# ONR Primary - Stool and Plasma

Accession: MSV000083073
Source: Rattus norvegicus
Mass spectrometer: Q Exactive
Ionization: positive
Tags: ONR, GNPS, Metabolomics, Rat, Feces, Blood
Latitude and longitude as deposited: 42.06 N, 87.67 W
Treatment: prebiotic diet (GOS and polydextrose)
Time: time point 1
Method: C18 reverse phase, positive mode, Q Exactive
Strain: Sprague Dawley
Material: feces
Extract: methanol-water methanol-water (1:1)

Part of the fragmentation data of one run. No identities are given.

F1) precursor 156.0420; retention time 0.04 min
156.0420 100.0
133.9743 3.1
132.9586 3.3
131.9742 38.7
130.0631 13.7
115.9644 4.5
114.9655 3.9
113.9639 56.1
108.9584 4.0
90.9481 18.3
74.0971 14.8
73.9383 3.3
72.9378 44.2
55.9351 3.0

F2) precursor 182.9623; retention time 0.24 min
172.9776 12.2
163.9944 12.6
162.9936 100.0
154.0101 8.1
153.0093 62.3
144.9829 6.5
135.9995 10.7
134.9988 84.6
116.9883 6.1
105.0035 4.4

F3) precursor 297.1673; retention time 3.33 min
297.1659 100.0
279.1567 11.1
178.1226 9.4
166.0504 5.6
138.0559 4.3
122.0964 9.2
122.0605 5.2
93.0645 3.8
92.0164 4.5
91.0550 3.9
86.0970 5.1
84.0812 10.6
70.0658 8.2

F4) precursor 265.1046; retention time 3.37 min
265.1047 100.0
247.1337 7.1
221.1146 10.5
213.1340 4.9
201.1263 5.7
167.1076 5.7
124.8961 4.7
120.0809 11.8
86.0968 7.5
84.0815 14.2
72.0815 15.4
70.0658 6.5
55.0550 5.8

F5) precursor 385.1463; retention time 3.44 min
385.1464 100.0
370.3153 7.8
338.2089 10.3
212.9680 7.1
171.1116 6.9
120.0803 6.7
116.0708 8.2
86.0969 22.9
84.0814 14.6
70.0657 20.9

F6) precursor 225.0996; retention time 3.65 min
225.1028 100.0
191.1940 5.1
180.0803 11.1
179.0696 5.4
178.0874 6.0
126.0552 11.8
120.0809 6.1
103.9234 4.8
101.0603 7.0
100.1209 5.0
63.0886 4.6
56.9654 3.8
52.9708 3.9

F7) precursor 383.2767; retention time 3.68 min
383.2767 100.0
303.8611 2.3
301.1545 3.6
275.1457 3.3
207.1505 2.3
202.1991 2.8
147.0440 5.1
120.0807 2.7
116.0707 2.9
86.0972 2.6
84.0814 4.2
72.0815 3.2

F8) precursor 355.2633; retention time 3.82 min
355.2632 100.0
337.2505 5.4
319.2419 6.6
241.1959 7.1
233.1532 5.4
213.1641 10.9
199.1485 13.6
173.1329 13.5
161.1320 7.2
159.1167 13.8
147.1167 8.6
145.1013 16.6
133.1014 8.4
131.0855 5.3
121.1014 5.0
119.0860 10.4
109.1014 5.8
108.0282 4.7
107.0860 6.4
105.0701 13.3
102.0376 5.1
100.0764 5.2
93.0703 11.0
86.0972 10.5
81.0705 12.5
70.0657 7.5
68.9903 4.2

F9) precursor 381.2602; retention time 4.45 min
381.2622 100.0
341.1642 7.0
133.1012 4.0
73.0849 4.9
72.0814 15.0
70.0660 4.1
67.0549 3.8

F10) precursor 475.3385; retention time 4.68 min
475.3392 100.0
433.2815 14.4
378.7510 4.0
213.1642 5.4
201.2262 3.7
201.1628 4.9
199.1480 5.6
173.1324 4.1
171.1162 3.9
161.1322 4.2
159.1172 10.2
147.1172 4.4
145.1006 5.8
133.1009 4.0
131.0857 5.5
121.1018 4.6
119.0855 4.2
109.1017 6.3
107.0854 9.1
105.0702 4.5
97.0651 9.6
96.0582 3.8
95.0860 7.3

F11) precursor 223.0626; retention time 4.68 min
223.0632 100.0
215.1200 23.3
214.1119 26.2
208.1250 15.7
181.1013 16.7
167.0848 12.3
163.0761 14.0
119.0493 22.9
107.0856 22.0
95.0858 19.4
93.0706 13.7
85.0654 10.3
81.0704 18.4
63.9945 9.9
58.0659 9.7
56.9655 33.2
55.0552 9.7

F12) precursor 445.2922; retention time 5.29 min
445.2921 100.0
408.1744 4.8
161.1326 4.7
159.1165 5.2
149.8089 3.6
147.1511 3.6
135.1183 4.0

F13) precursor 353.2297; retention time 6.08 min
353.2292 100.0
190.0455 4.7
82.9649 4.1

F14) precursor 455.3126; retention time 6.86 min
455.3132 46.0
449.2578 11.5
432.2502 8.9
80.9484 100.0
50.9668 4.9

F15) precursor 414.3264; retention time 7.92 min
414.3276 100.0
395.3590 17.2
373.3095 25.3
323.2701 14.9
265.1321 12.3
177.0906 12.1
150.0586 12.5
109.1018 16.9
96.0891 12.6
95.0860 16.7
81.0705 13.7

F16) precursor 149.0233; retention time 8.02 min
149.0233 100.0
144.9824 10.4
130.0290 9.0
126.9721 16.9
121.0284 18.2
120.0816 7.5
107.0862 8.7
93.0702 11.5
81.0705 6.6
80.9484 8.1
67.9355 20.4

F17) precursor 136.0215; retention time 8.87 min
136.0216 100.0
122.9112 3.8
116.0753 4.1
109.0763 8.6
109.0384 3.3
108.0566 3.3
107.0856 5.6
95.0610 5.7
91.0547 3.8

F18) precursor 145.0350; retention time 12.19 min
145.0352 4.8
122.0194 100.0
121.9663 10.8
97.0080 7.9
84.9602 13.7
